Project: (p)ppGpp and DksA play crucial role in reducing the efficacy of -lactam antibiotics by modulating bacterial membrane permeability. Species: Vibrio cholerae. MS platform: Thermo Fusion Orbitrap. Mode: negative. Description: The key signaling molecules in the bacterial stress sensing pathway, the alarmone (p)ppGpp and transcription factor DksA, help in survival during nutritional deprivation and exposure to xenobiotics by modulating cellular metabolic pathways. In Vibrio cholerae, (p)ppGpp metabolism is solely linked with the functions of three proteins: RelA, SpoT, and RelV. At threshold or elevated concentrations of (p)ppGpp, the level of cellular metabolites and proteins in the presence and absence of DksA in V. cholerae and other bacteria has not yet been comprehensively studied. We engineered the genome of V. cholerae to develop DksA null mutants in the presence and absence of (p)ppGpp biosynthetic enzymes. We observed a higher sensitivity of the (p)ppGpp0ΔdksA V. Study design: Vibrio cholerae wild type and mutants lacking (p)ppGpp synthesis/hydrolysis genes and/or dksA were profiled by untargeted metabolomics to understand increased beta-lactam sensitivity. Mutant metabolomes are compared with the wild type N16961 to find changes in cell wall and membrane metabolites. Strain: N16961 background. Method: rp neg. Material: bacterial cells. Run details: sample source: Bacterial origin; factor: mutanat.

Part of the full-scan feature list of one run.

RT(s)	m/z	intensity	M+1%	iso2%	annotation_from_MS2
54	221.9025	2.2e5	4	30
54	293.8559	1.3e5	-	-
54	295.8530	1.1e5	-	-
54	218.8172	8.4e4	-	-
54	220.8143	7.9e4	-	-
54	192.9700	7.3e4	-	-
54	212.9549	4.6e4	-	-
54	222.8299	4.5e4	-	-
54	261.8733	4.1e4	-	-
54	297.8500	3.8e4	-	-
56	338.9889	9.5e4	9	-	C6H13O12P2-
56	71.0137	6.0e4	-	-
56	224.8270	4.2e4	-	-
58	217.9919	8.8e4	-	-
58	232.9394	7.6e4	6	34
58	259.8163	7.0e4	-	-
58	319.9474	6.8e4	-	-
58	222.9837	4.3e4	-	-
60	231.9315	2.0e5	4	3
60	201.0017	9.0e4	-	-
60	187.9415	6.4e4	-	-
60	457.0504	4.7e4	-	-
60	146.9385	4.5e4	-	-
63	112.9854	1.7e6	2	-
63	257.8193	2.1e5	-	-
63	255.8222	2.0e5	-	-
63	460.2052	1.2e5	18	-
63	129.9756	4.7e4	-	-
65	145.0141	2.2e5	5	-
65	101.0242	9.5e4	4	-
65	117.9285	5.9e4	-	-
65	482.1023	5.4e4	21	-
65	146.9232	4.3e4	-	-
65	337.0557	4.3e4	-	-
65	119.9468	4.0e4	-	-
65	197.9024	3.9e4	-	-
67	116.9284	5.0e5	-	-
67	146.9385	6.2e4	-	-
67	122.0246	4.8e4	-	-
69	96.9599	1.3e5	-	-
69	134.0470	8.1e4	-	-
69	242.0784	5.1e4	-	-
69	243.0624	4.9e4	-	-
70	346.0560	1.5e6	11	2
70	347.0400	5.7e5	11	2	Inosine-5'-monophosphate, C10H13N4O8P [M-H]-
70	362.0509	5.3e5	11	-
70	150.0420	4.9e5	5	-
70	247.0937	1.0e5	11	-
70	414.0435	9.3e4	10	-	C11H14N5NaO9P-
70	218.0296	4.2e4	-	-
72	111.0198	1.2e6	-	-
72	267.0723	1.8e5	-	-	C9H15O9-
72	221.0667	8.6e4	-	-
72	257.0435	6.5e4	-	-
72	215.0674	6.4e4	-	-
72	217.8656	6.3e4	-	-
72	161.0454	6.1e4	-	-
74	82.9717	4.1e4	-	-
76	89.0242	4.8e5	3	-
76	306.0767	4.8e5	11	4
76	157.0117	6.7e4	-	-
76	328.0587	5.6e4	-	-
76	213.8893	4.0e4	-	-
76	233.9469	3.9e4	-	-
76	115.9205	3.8e4	-	-
79	174.0407	1.9e5	7	-
81	678.0958	9.5e4	23	6	C20H30N3O19P2-
81	115.0035	3.7e4	-	-
85	122.0246	1.1e6	7	-
85	190.0122	2.1e5	7	-	C7H5NNaO4-
85	207.0023	1.3e5	7	-
85	342.8777	6.6e4	-	-
85	284.8635	6.4e4	-	-
85	282.8664	6.0e4	-	-
85	312.9529	5.1e4	-	-
85	292.8953	4.7e4	-	-
85	344.8747	4.1e4	-	-
85	267.0389	3.8e4	-	-
86	147.0297	1.6e5	7	3
86	187.8610	9.5e4	-	-
86	189.8580	6.5e4	-	-
88	214.8800	6.0e4	-	-
90	207.9312	2.8e5	-	-
90	146.9232	4.2e4	-	-
92	190.9284	9.3e4	-	-
93	192.9288	5.1e4	-	-
93	221.8425	4.2e4	-	-
93	158.9784	4.0e4	-	-
95	191.0197	5.7e5	7	1	Citric acid, C6H8O7 [M-H]-
95	243.8995	1.2e5	-	-
95	289.9369	7.0e4	8	-
95	265.8510	4.3e4	-	-
95	245.8949	4.2e4	-	-
95	233.9308	4.1e4	-	-
97	267.0723	1.4e5	12	-	C9H15O9-
97	190.9284	8.4e4	-	-
97	221.0667	6.4e4	11	-
97	161.0454	4.5e4	-	-
102	178.9777	1.2e5	-	-
102	256.9553	5.0e4	-	-
104	135.0311	2.2e6	5	-	C5H3N4O-
104	203.0187	1.1e5	8	-
106	128.0352	2.8e5	5	-
106	239.9031	7.7e4	-	-
106	219.8454	6.6e4	-	-
106	285.9087	6.1e4	-	-
106	271.0063	5.3e4	-	-
115	115.0035	1.9e6	4	1	C4H3O4-
115	182.9910	1.9e5	6	-
115	71.0136	1.4e5	-	-
115	199.9813	1.2e5	-	-
115	305.9318	6.0e4	-	-
115	277.8424	5.7e4	-	-
115	275.8453	5.7e4	-	-
115	252.9967	5.0e4	-	-
115	172.9622	4.5e4	-	-
115	335.8566	4.3e4	-	-
115	231.0147	4.2e4	-	-
115	277.9368	4.0e4	-	-
120	158.9784	4.4e4	-	-
122	129.9756	9.2e4	-	-
122	243.8995	8.2e4	-	-
122	252.9164	4.8e4	-	-
124	235.9262	5.3e5	-	-
124	145.9307	1.8e5	3	-
124	206.9727	9.7e4	-	-
124	93.0077	4.9e4	-	-
125	246.0174	3.1e5	10	-	C8H9NO6P-
127	330.0611	5.9e4	10	-	Deoxyadenosine monophosphate, C10H14N5O6P [M-H]-
131	117.0192	7.8e6	4	1
131	73.0293	6.4e5	3	-
131	261.9419	2.0e5	7	-
131	287.9576	1.6e5	-	-
131	206.9887	8.5e4	8	-
131	281.8551	6.8e4	-	-
131	259.0042	3.7e4	-	-
132	257.0281	4.9e5	8	-
132	201.9969	2.6e5	5	-
132	185.0067	2.1e5	6	-
132	277.8610	2.1e5	5	100
132	99.0086	1.7e5	5	-
132	241.8843	1.7e5	6	66
132	197.8079	8.5e4	-	-
132	279.0100	7.8e4	10	-
132	174.9779	5.8e4	-	-
132	216.9443	5.7e4	-	-
132	195.8108	5.5e4	-	-
132	311.9244	4.7e4	-	-
132	233.9469	4.7e4	-	-
136	189.8580	4.9e4	-	-
139	243.8994	6.9e4	-	-
139	96.9694	6.3e4	-	-
139	219.8454	5.9e4	-	-
141	215.8685	6.8e4	-	-
145	248.0541	4.8e4	12	-	C10H11NNaO5-
148	279.0391	4.3e5	10	30
148	387.9849	9.1e4	11	-
150	243.0624	1.9e6	10	1
150	289.0679	1.5e6	11	1
150	306.0581	1.0e6	10	2
150	311.0499	1.6e5	13	-
150	379.0373	5.2e4	11	-
152	367.9272	4.8e4	-	-
157	217.8656	4.3e4	-	-
159	127.0399	6.5e4	10	-
159	96.9694	5.7e4	-	-
159	171.0298	4.9e4	10	-
162	75.0086	2.2e5	-	-
162	256.9553	5.2e4	-	-
164	275.0100	4.1e4	-	-
168	93.0077	4.5e4	-	-
171	102.9566	4.6e4	-	-
178	133.0505	5.8e5	5	-	C5H9O4-
178	257.0780	1.4e5	10	-
178	201.0381	4.8e4	-	-	C6H10NaO6-
178	162.8390	3.7e4	-	-
184	611.1451	2.5e5	20	7
184	633.1271	4.7e4	22	-
191	96.9694	5.4e4	-	-
196	190.9284	7.8e4	-	-
196	96.9694	4.8e4	-	-
198	205.8397	6.4e4	-	-
198	119.9468	4.0e4	-	-
201	207.8367	6.4e4	-	-
203	265.8511	5.0e4	-	-
205	146.9385	5.1e4	-	-
205	158.9784	5.0e4	-	-
205	145.0505	4.0e4	-	-
210	96.9694	4.8e4	-	-
214	282.0846	4.0e5	10	-
214	350.0720	5.3e4	-	-	C11H13N5NaO7-
217	273.0731	4.0e4	-	-
219	119.9468	5.0e4	-	-
219	221.8425	3.9e4	-	-
221	102.9566	5.6e4	-	-
223	378.0979	1.1e5	14	-
223	189.8580	4.8e4	-	-
224	213.0381	5.2e4	-	-
224	162.8390	5.0e4	-	-
226	145.0505	4.2e5	6	-	C6H9O4-
226	115.0399	9.4e4	-	-
226	117.9285	3.8e4	-	-
228	129.9756	1.3e5	-	-
230	524.6266	2.0e5	42	-
230	119.9468	5.2e4	-	-
231	312.0952	1.3e6	-	-
231	329.0853	3.3e5	-	-
231	134.0471	1.1e5	-	-
233	245.1144	1.4e5	-	-
233	403.0485	9.0e4	-	-
233	147.0661	8.3e4	-	-
233	325.0323	7.8e4	-	-
235	267.0737	1.5e7	11	1
235	330.0693	9.1e5	11	-	C10H12N5O8-
235	335.0611	7.8e5	12	-
235	303.0503	3.5e5	-	-
235	268.0711	2.0e5	-	-
235	411.9961	1.5e5	-	-
235	352.0512	1.3e5	-	-
235	305.0474	1.1e5	-	-
235	135.0310	6.5e4	-	-
235	313.0792	5.5e4	-	-
235	397.0316	4.1e4	-	-
237	282.0845	6.1e6	11	1
237	550.1653	8.4e5	21	-
237	328.0900	4.3e5	-	-	C11H14N5O7-
237	345.0801	3.3e5	-	-
237	596.1710	2.3e5	-	-
237	318.0612	2.1e5	-	-
237	572.1472	1.5e5	-	-
237	613.1610	1.4e5	-	-
237	283.0817	1.0e5	-	-
237	320.0583	6.6e4	-	-
237	427.0069	6.3e4	-	-
239	350.0719	4.0e5	13	-	C11H13N5NaO7-
239	367.0622	7.0e4	-	-
239	418.0595	5.4e4	-	-
239	340.0431	4.3e4	-	-
242	438.5841	3.4e5	30	-
242	285.9087	4.0e4	-	-
244	373.1003	1.4e5	-	-
244	360.1415	7.5e4	-	-
244	119.9468	4.9e4	-	-
244	93.0077	4.7e4	-	-
244	205.8397	4.0e4	-	-
247	251.0787	3.3e5	-	-	Deoxyinosine, C10H12N4O4 [M-H]-
247	219.8454	5.1e4	-	-
247	265.8511	4.2e4	-	-
247	231.0446	3.9e4	-	-
249	303.0836	7.2e4	-	-
249	257.0781	6.5e4	-	-
249	215.8685	4.0e4	-	-
251	127.0399	1.4e5	-	-
251	122.0246	7.0e4	-	-
254	588.6560	1.0e5	43	-
254	96.9599	5.5e4	-	-
254	462.0670	4.2e4	-	-
256	167.0349	4.8e4	-	-
258	283.0686	6.5e5	11	-
258	189.8580	5.2e4	-	-
260	595.6639	1.9e6	51	-
260	261.0552	3.3e5	9	4	C9H13N2O5S-
260	606.6549	1.8e5	44	-
260	622.1196	1.4e5	56	-
260	257.8193	8.2e4	-	-
260	255.8222	8.0e4	-	-
260	187.8609	7.3e4	-	-
260	351.0560	7.2e4	-	-
260	283.0372	5.5e4	-	-	C9H12N2NaO5S-
262	160.8419	5.0e4	-	-
262	162.8390	4.7e4	-	-
263	274.0935	3.6e6	12	1	C11H16NO7-
263	342.0808	2.7e5	-	-	C12H17NNaO9-
263	337.0891	2.6e5	-	-
263	310.0701	5.6e4	-	-
263	410.0683	5.5e4	-	-
263	419.0159	3.9e4	-	-
263	316.1516	3.9e4	-	-
265	115.9205	5.5e4	-	-
267	165.0321	3.5e5	4	-	C5H10O4P-
267	96.9694	9.0e4	-	-
269	303.0835	1.2e5	-	-
269	346.1622	4.0e4	-	-
272	477.1728	1.8e5	20	-
272	382.5506	6.8e4	31	-
274	287.0887	1.1e5	-	-
274	241.0831	4.8e4	-	-
276	806.3432	8.0e4	36	-
276	296.1002	5.2e4	-	-
277	119.9468	6.2e4	-	-
281	523.1685	7.4e4	-	-
283	646.2581	4.8e5	30	-
285	115.9205	5.3e4	-	-
286	259.1301	7.8e4	16	-
286	119.9468	5.7e4	-	-
286	535.0847	4.8e4	43	-
286	258.1461	4.4e4	-	-
288	96.9599	4.2e4	-	-
290	686.1420	1.3e5	-	-	C21H34N7O13P2S-
293	357.0893	2.0e5	-	-
295	218.1034	5.8e5	10	-
295	231.1351	7.0e4	-	-
295	96.9599	4.4e4	-	-
297	185.0455	2.1e5	-	-	C8H9O5-
297	141.0556	1.4e5	-	-
297	495.1015	1.2e5	36	-
297	97.0657	1.1e5	-	-
297	325.0792	1.1e5	-	-	C12H13N4O7-
297	207.0275	6.6e4	-	-
304	119.9468	6.5e4	-	-
306	115.9205	5.6e4	-	-
308	324.0952	1.7e6	12	-	C12H14N5O6-
308	392.0826	2.1e5	-	-	C13H15N5NaO8-
308	360.0719	7.7e4	-	-	C12H15ClN5O6-
308	370.1006	6.0e4	-	-	C13H16N5O8-
308	460.0701	5.4e4	-	-
309	717.2951	7.3e5	32	-	C29H45N6O15-
309	387.0909	1.2e5	-	-
309	739.2774	1.2e5	-	-	C29H44N6NaO15-
309	532.2627	4.0e4	-	-
309	409.0728	3.7e4	-	-
311	309.0842	2.1e6	13	-	C12H13N4O6-
311	149.0276	1.2e5	-	-
311	372.0799	9.8e4	-	-
311	345.0609	4.5e4	-	-	C12H14ClN4O6-
313	377.0717	1.8e5	15	-	C13H14N4NaO8-
313	394.0618	4.1e4	-	-
315	96.9599	3.9e4	-	-
316	728.2288	8.4e4	35	-	C30H34N9O13-
316	117.0556	4.0e4	-	-
327	309.0843	7.5e4	-	-
329	122.0246	7.2e4	-	-
331	181.0506	3.9e4	-	-
332	726.2131	5.6e4	36	-	C30H32N9O13-
334	547.0639	1.2e5	40	-
336	227.0198	4.3e4	-	-
338	128.0174	7.6e4	8	-
339	229.0289	1.1e5	8	-
339	342.0879	6.5e4	-	-
341	360.1778	3.8e4	-	-
343	93.0077	5.1e4	-	-
345	115.9205	6.2e4	-	-
348	129.0556	1.2e5	8	-
348	790.0667	3.7e4	22	-
350	229.1558	1.2e5	-	-
354	340.1264	1.0e5	-	-
354	357.1167	3.8e4	-	-
363	183.0662	8.2e4	11	-	C9H11O4-
363	115.9205	6.6e4	-	-
364	784.1504	1.5e5	32	9
368	344.1829	4.5e5	14	-	C15H26N3O6-
368	366.1648	5.5e4	-	-
370	129.0556	1.8e5	6	-
375	165.0192	5.1e4	-	-
386	227.0133	5.6e4	-	-
389	115.9205	6.8e4	-	-
391	121.0293	3.7e4	-	-
393	146.9385	3.8e4	-	-
394	221.9469	7.8e4	-	-
394	87.0086	6.8e4	-	-
396	455.0976	5.1e5	18	-
405	243.1715	1.1e5	10	-
409	178.9777	3.9e4	-	-
414	122.0246	6.7e4	-	-
414	111.0198	4.6e4	-	-
418	115.9205	7.3e4	-	-
418	93.0077	5.3e4	-	-
428	421.1368	8.7e4	-	-
428	375.1313	5.1e4	-	-
433	358.1986	7.3e5	19	-	C16H28N3O6-
433	380.1805	8.8e4	-	-	C16H27N3NaO6-
433	115.9205	8.3e4	-	-
433	130.9440	4.9e4	-	-
435	172.0978	4.8e4	-	-
453	165.0556	5.8e4	-	-	C9H9O3-
455	100.9334	5.1e4	-	-
462	260.0600	4.2e4	-	-
467	173.0818	1.6e5	-	-
467	75.0086	7.9e4	-	-
469	244.9855	9.9e4	6	-
474	171.0662	1.1e5	-	-	C8H11O4-
474	180.9893	6.3e4	-	-
478	146.9658	1.6e6	-	-
487	276.9918	1.5e5	-	-	C6H4F6NaO4-
487	291.0075	1.1e5	-	-
488	343.1400	1.1e5	-	-
488	261.1346	3.9e4	-	-
490	137.0243	2.3e5	-	-	C7H5O3-
490	222.0021	8.6e4	-	-
490	192.9894	4.9e4	-	-
492	212.9956	5.5e4	-	-
492	218.9862	4.3e4	-	-
494	231.0062	5.4e4	-	-
501	241.0106	6.3e4	-	-
501	262.9762	5.6e4	-	-
503	187.0975	6.1e5	10	-	C9H15O4-
503	247.0012	1.3e5	5	-
503	228.9906	9.3e4	-	-
503	209.0795	7.1e4	-	-	C9H14NaO4-
503	224.9957	3.7e4	-	-
